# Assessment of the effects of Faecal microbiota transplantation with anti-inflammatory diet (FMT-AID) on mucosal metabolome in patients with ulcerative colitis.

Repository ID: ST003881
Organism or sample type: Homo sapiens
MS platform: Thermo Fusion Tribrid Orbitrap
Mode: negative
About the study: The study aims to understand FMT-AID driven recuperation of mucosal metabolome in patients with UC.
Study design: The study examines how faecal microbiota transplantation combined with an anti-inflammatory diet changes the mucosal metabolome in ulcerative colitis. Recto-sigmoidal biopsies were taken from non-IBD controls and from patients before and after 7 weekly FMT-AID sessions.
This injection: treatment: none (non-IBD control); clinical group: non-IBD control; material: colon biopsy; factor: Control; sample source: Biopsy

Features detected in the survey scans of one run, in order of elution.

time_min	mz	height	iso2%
7.86	501.268	1.0e4	-
7.86	415.220	7.2e3	-
7.89	591.196	1.5e4	-
7.89	340.188	1.3e4	-
7.89	399.261	1.3e4	-
7.89	245.103	1.3e4	-
7.89	442.267	1.2e4	-
7.89	156.030	7.2e3	-
7.89	73.029	6.6e3	-
7.89	181.977	6.1e3	-
7.89	162.893	5.8e3	-
7.92	151.040	6.5e4	-
7.92	443.288	6.3e4	-
7.92	910.490	6.1e4	-
7.92	503.255	2.6e4	-
7.92	488.252	1.7e4	-
7.92	411.261	1.1e4	-
7.92	93.034	6.5e3	-
7.92	100.935	6.1e3	-
7.92	139.004	6.0e3	-
7.92	91.099	5.8e3	-
7.95	275.104	3.3e4	-
7.95	90.994	2.2e4	-
7.95	671.345	1.3e4	-
7.95	615.737	1.2e4	-
7.95	672.336	1.1e4	-
7.95	376.086	5.0e3	-
7.98	576.315	2.2e4	-
7.98	274.112	1.8e4	-
7.98	393.109	1.3e4	-
7.98	454.267	1.3e4	-
7.98	597.305	1.2e4	-
7.98	263.114	8.4e3	-
7.98	392.183	8.0e3	-
7.98	167.071	6.6e3	-
7.98	273.135	6.3e3	-
7.98	359.135	6.2e3	-
7.98	172.061	5.7e3	-
8.00	815.922	6.4e4	-
8.00	127.076	5.8e4	-
8.00	304.080	3.0e4	-
8.00	243.033	2.2e4	-
8.00	254.939	1.5e4	-
8.00	192.993	9.3e3	-
8.00	336.018	8.5e3	-
8.00	237.062	6.6e3	-
8.03	168.030	2.7e4	-
8.03	696.366	1.8e4	-
8.03	239.054	1.8e4	-
8.03	175.098	1.6e4	-
8.06	384.047	1.1e5	-
8.06	227.093	7.6e4	-
8.06	194.906	2.6e4	-
8.06	269.103	2.3e4	-
8.06	177.056	1.4e4	-
8.06	356.256	8.5e3	-
8.06	424.155	8.0e3	-
8.06	115.003	6.9e3	-
8.06	218.963	6.8e3	-
8.06	116.943	5.8e3	-
8.09	197.082	3.5e4	-
8.09	542.320	3.0e4	-
8.09	166.998	2.5e4	-
8.09	167.035	1.2e4	-
8.09	431.230	7.2e3	-
8.09	275.150	6.9e3	-
8.09	181.992	6.5e3	-
8.09	311.935	6.3e3	-
8.09	215.129	6.1e3	-
8.12	217.108	3.5e4	-
8.12	322.115	3.4e4	-
8.12	468.247	2.1e4	-
8.12	385.162	1.7e4	-
8.12	237.077	1.1e4	-
8.15	360.130	4.6e4	-
8.15	303.139	3.7e4	-
8.15	659.786	3.3e4	-
8.15	487.241	2.7e4	-
8.15	387.166	2.6e4	-
8.15	828.400	1.8e4	-
8.15	200.129	1.5e4	-
8.15	685.353	1.2e4	-
8.15	251.031	1.0e4	-
8.18	261.135	9.8e4	-
8.18	374.176	5.4e4	-
8.18	767.429	4.0e4	-
8.18	398.106	1.4e4	-
8.18	304.119	1.0e4	-
8.18	265.072	1.0e4	-
8.18	213.056	9.0e3	-
8.18	316.888	7.9e3	-
8.18	266.538	7.7e3	-
8.18	365.128	6.6e3	-
8.18	163.025	6.5e3	-
8.18	239.093	5.6e3	-
8.18	153.056	4.8e3	-
8.21	715.400	8.8e4	-
8.21	381.116	2.5e4	-
8.21	200.093	2.0e4	-
8.21	229.108	1.3e4	-
8.21	486.257	1.2e4	-
8.21	540.646	9.3e3	-
8.21	225.017	8.5e3	-
8.21	99.045	7.4e3	-
8.21	163.061	7.0e3	-
8.21	90.908	6.4e3	-
8.21	254.073	5.6e3	-
8.21	361.151	5.6e3	-
8.24	811.455	5.3e4	-
8.24	173.540	3.5e4	-
8.24	267.546	1.5e4	-
8.24	221.082	1.1e4	-
8.24	745.309	1.0e4	-
8.24	156.996	7.2e3	-
8.24	180.067	6.5e3	-
8.24	257.919	5.7e3	-
8.24	190.051	5.7e3	-
8.27	207.030	2.2e4	-
8.27	234.077	1.1e4	-
8.27	183.005	1.1e4	-
8.27	229.012	1.1e4	-
8.27	341.124	7.5e3	-
8.30	202.997	6.5e4	-
8.30	855.481	5.1e4	-
8.30	189.113	2.8e4	-
8.30	261.038	2.2e4	-
8.30	319.130	1.2e4	-
8.30	149.061	9.3e3	-
8.30	354.204	7.9e3	-
8.30	212.002	6.7e3	-
8.30	142.929	6.4e3	-
8.30	232.935	6.2e3	-
8.33	620.334	5.8e4	-
8.33	359.135	4.0e4	-
8.33	231.124	2.9e4	-
8.33	376.134	2.3e4	-
8.33	313.129	2.1e4	-
8.33	266.018	1.7e4	-
8.33	375.178	1.7e4	-
8.33	599.287	1.5e4	-
8.33	167.108	1.0e4	-
8.33	361.223	6.9e3	-
8.36	899.508	6.1e4	-
8.36	432.181	1.3e4	-
8.36	150.002	1.3e4	-
8.36	153.092	1.0e4	-
8.39	137.024	1.1e5	-
8.39	91.013	4.0e4	-
8.39	266.036	3.8e4	-
8.39	277.067	3.3e4	-
8.39	271.050	2.9e4	-
8.39	125.097	2.6e4	-
8.39	337.123	2.6e4	-
8.39	400.191	2.2e4	-
8.39	191.035	1.3e4	-
8.39	365.182	9.1e3	-
8.39	89.026	8.5e3	-
8.42	943.534	4.9e4	-
8.42	232.561	3.5e4	-
8.42	91.001	3.2e4	-
8.42	237.113	2.7e4	-
8.42	339.038	1.3e4	-
8.42	269.151	1.3e4	-
8.42	271.155	1.0e4	-
8.42	254.054	9.3e3	-
8.42	259.119	9.1e3	-
8.42	495.130	7.7e3	-
8.42	172.958	5.2e3	-
8.45	517.133	9.4e4	-
8.45	171.103	8.2e4	-
8.45	359.125	7.0e4	-
8.45	987.560	4.2e4	-
8.45	243.124	3.0e4	-
8.45	452.150	2.9e4	-
8.45	213.074	2.3e4	-
8.45	216.124	1.8e4	-
8.45	585.121	1.8e4	-
8.45	579.104	1.5e4	-
8.45	595.077	1.1e4	-
8.48	267.044	4.4e4	-
8.48	173.538	4.1e4	-
8.48	382.068	3.6e4	-
8.48	211.098	3.4e4	-
8.48	814.385	3.3e4	-
8.48	289.129	1.8e4	-
8.48	241.073	1.7e4	-
8.48	245.140	1.7e4	-
8.48	255.088	1.0e4	-
8.48	248.078	7.7e3	-
8.48	222.950	7.3e3	-
8.51	320.085	6.1e4	-
8.51	315.128	1.3e4	-
8.51	258.021	1.3e4	-
8.51	295.119	1.0e4	-
8.51	250.109	1.0e4	-
8.51	317.151	8.3e3	-
8.51	520.132	7.2e3	-
8.51	112.972	7.1e3	-
8.51	156.996	5.9e3	-
8.54	398.063	9.9e4	-
8.54	91.013	3.9e4	-
8.54	772.338	3.6e4	-
8.54	231.052	3.4e4	-
8.54	165.979	2.7e4	-
8.54	185.038	2.2e4	-
8.54	631.313	2.0e4	-
8.54	171.012	1.7e4	-
8.54	469.209	1.4e4	-
8.54	130.929	1.3e4	-
8.54	268.955	1.0e4	-
8.54	248.073	9.4e3	-
8.54	117.925	9.4e3	-
8.54	407.007	8.4e3	-
8.54	323.125	7.4e3	-
8.54	104.929	7.3e3	-
8.57	172.991	5.2e4	-
8.57	440.889	2.3e4	-
8.57	267.124	2.0e4	-
8.57	233.057	1.9e4	-
8.57	255.124	1.4e4	-
8.57	394.891	1.3e4	-
8.57	215.922	1.1e4	-
8.57	183.030	1.0e4	-
8.57	138.028	8.6e3	-
8.57	455.098	8.5e3	-
8.57	262.070	7.5e3	-
8.57	202.961	7.0e3	-
8.60	199.098	8.6e4	-
8.60	214.145	6.8e4	-
8.60	185.082	3.4e4	-
8.60	446.906	3.1e4	-
8.60	716.363	2.7e4	-
8.60	275.150	1.7e4	-
8.60	194.046	1.4e4	-
8.60	260.902	1.3e4	-
8.60	169.014	1.2e4	-
8.60	100.945	7.2e3	-
8.60	582.881	7.1e3	-
8.60	193.952	7.0e3	-
8.60	243.043	6.9e3	-
8.60	159.979	6.7e3	-
8.60	520.910	6.2e3	-
8.63	173.118	3.3e4	-
8.63	372.902	3.1e4	-
8.63	258.916	2.5e4	-
8.63	91.012	1.8e4	-
8.63	514.894	1.8e4	-
8.63	322.887	1.7e4	-
8.63	452.923	1.7e4	-
8.63	238.932	1.6e4	-
8.63	232.000	1.5e4	-
8.63	390.874	1.4e4	-
8.63	160.977	1.4e4	-
8.63	300.902	1.3e4	-
8.63	387.021	1.2e4	-
8.63	259.010	9.9e3	-
8.63	210.041	7.8e3	-
8.63	388.874	7.7e3	-
8.63	288.937	7.3e3	-
8.63	327.921	6.1e3	-
8.66	316.948	6.4e4	-
8.66	155.071	2.5e4	-
8.66	273.135	1.4e4	-
8.66	319.166	1.2e4	-
8.66	213.964	1.1e4	-
8.66	180.900	1.1e4	-
8.66	458.862	9.5e3	-
8.66	245.103	7.0e3	-
8.69	178.051	1.8e4	-
8.69	241.108	1.7e4	-
8.69	576.864	8.9e3	-
8.69	212.002	8.8e3	-
8.69	112.972	8.7e3	-
8.69	218.963	7.9e3	-
8.69	236.026	6.4e3	-
8.69	224.999	5.8e3	-
8.72	152.035	5.5e4	-
8.72	98.939	5.0e4	-
8.72	345.156	4.7e4	-
8.72	258.171	3.5e4	-
8.72	328.904	3.0e4	-
8.72	198.932	2.2e4	-
8.72	407.208	1.6e4	-
8.72	239.093	1.4e4	-
8.72	262.912	1.4e4	-
8.72	207.066	1.2e4	-
8.72	368.890	1.0e4	-
8.72	205.087	1.0e4	-
8.72	167.071	9.5e3	-
8.72	116.914	7.7e3	-
8.72	100.922	7.6e3	-
8.72	328.890	7.1e3	-
8.72	223.028	6.9e3	-
8.72	115.907	6.9e3	-
8.75	192.929	1.0e5	-
8.75	378.919	7.2e4	-
8.75	113.926	5.7e4	-
8.75	146.923	5.7e4	-
8.75	209.095	3.8e4	-
8.75	246.075	3.1e4	-
8.75	178.949	2.8e4	-
8.75	384.936	2.6e4	-
8.75	396.891	1.7e4	-
8.75	294.954	1.5e4	-
8.75	343.213	1.4e4	-
8.75	320.887	1.3e4	-
8.75	313.120	1.3e4	-
8.75	261.024	1.2e4	-
8.75	253.919	1.2e4	-
8.75	132.948	1.1e4	-
8.75	306.919	1.1e4	-
8.75	231.553	7.1e3	-
8.75	139.004	5.6e3	-
8.77	163.040	6.9e4	-
8.77	326.904	1.7e4	-
8.77	187.040	1.0e4	-
8.77	182.046	9.7e3	-
8.77	299.924	9.3e3	-
8.77	181.087	9.0e3	-
8.77	134.922	8.4e3	-
8.77	188.933	7.3e3	-
8.77	271.119	6.9e3	-
8.80	422.182	8.2e4	-
8.80	491.138	7.2e4	-
8.80	395.163	5.2e4	-
8.80	91.013	4.2e4	-
8.80	223.096	3.7e4	-
8.80	253.145	3.6e4	-
8.80	112.999	1.8e4	-
8.80	112.988	1.2e4	-
8.80	205.035	8.1e3	-
8.80	237.062	7.7e3	-
8.80	116.943	7.7e3	-
8.80	232.993	7.7e3	-
8.80	324.882	7.5e3	-
8.80	115.923	7.3e3	-
8.80	115.935	7.2e3	-
8.80	362.875	6.5e3	-
8.83	265.108	2.6e4	-
8.83	257.049	1.9e4	-
8.83	259.155	1.6e4	-
8.83	224.062	1.2e4	-
8.83	238.078	1.0e4	-
8.83	91.055	8.9e3	-
8.83	100.935	8.7e3	-
8.83	240.081	8.2e3	-
8.83	232.935	7.8e3	-
8.83	197.020	7.6e3	-
8.86	213.113	6.7e4	-
8.86	140.986	6.3e4	-
8.86	387.239	5.0e4	-
8.86	260.916	3.6e4	-
8.86	132.942	3.6e4	-
8.86	113.989	3.3e4	-
8.86	117.919	3.0e4	-
8.86	102.933	1.7e4	-
8.86	130.929	1.4e4	-
8.86	287.612	1.0e4	-
8.86	158.046	8.4e3	-
8.86	181.014	8.0e3	-
8.86	464.879	6.7e3	-
8.86	246.937	6.5e3	-
8.89	248.980	1.0e5	-
8.89	128.950	5.6e4	-
8.89	194.924	3.9e4	-
8.89	133.923	2.8e4	-
8.89	148.919	2.0e4	-
8.89	162.982	1.4e4	-
8.89	299.919	1.3e4	-
8.89	330.899	1.2e4	-
8.89	429.213	1.2e4	-
8.89	148.939	1.2e4	-
8.89	68.996	1.1e4	-
8.89	240.075	8.5e3	-
8.89	409.223	7.5e3	-
8.89	243.160	7.2e3	-
8.92	421.187	3.6e4	-
8.92	378.204	3.0e4	-
8.92	725.355	2.3e4	-
8.92	541.266	1.9e4	-
8.92	257.140	1.8e4	-
8.92	345.229	1.2e4	-
8.92	393.172	1.0e4	-
8.92	246.577	9.8e3	-
8.92	100.926	9.7e3	-
8.92	142.929	7.8e3	-
8.92	365.141	6.3e3	-
8.95	223.098	7.9e4	-
8.95	239.129	4.7e4	-
8.95	407.208	3.9e4	-
8.95	385.187	3.1e4	-
8.95	102.932	3.1e4	-
8.95	339.182	2.4e4	-
8.95	302.197	1.3e4	-
8.95	411.239	1.1e4	-
8.95	90.997	8.1e3	-
8.95	195.030	6.3e3	-
8.95	196.062	6.3e3	-
8.98	173.926	4.5e4	-
8.98	240.051	3.3e4	-
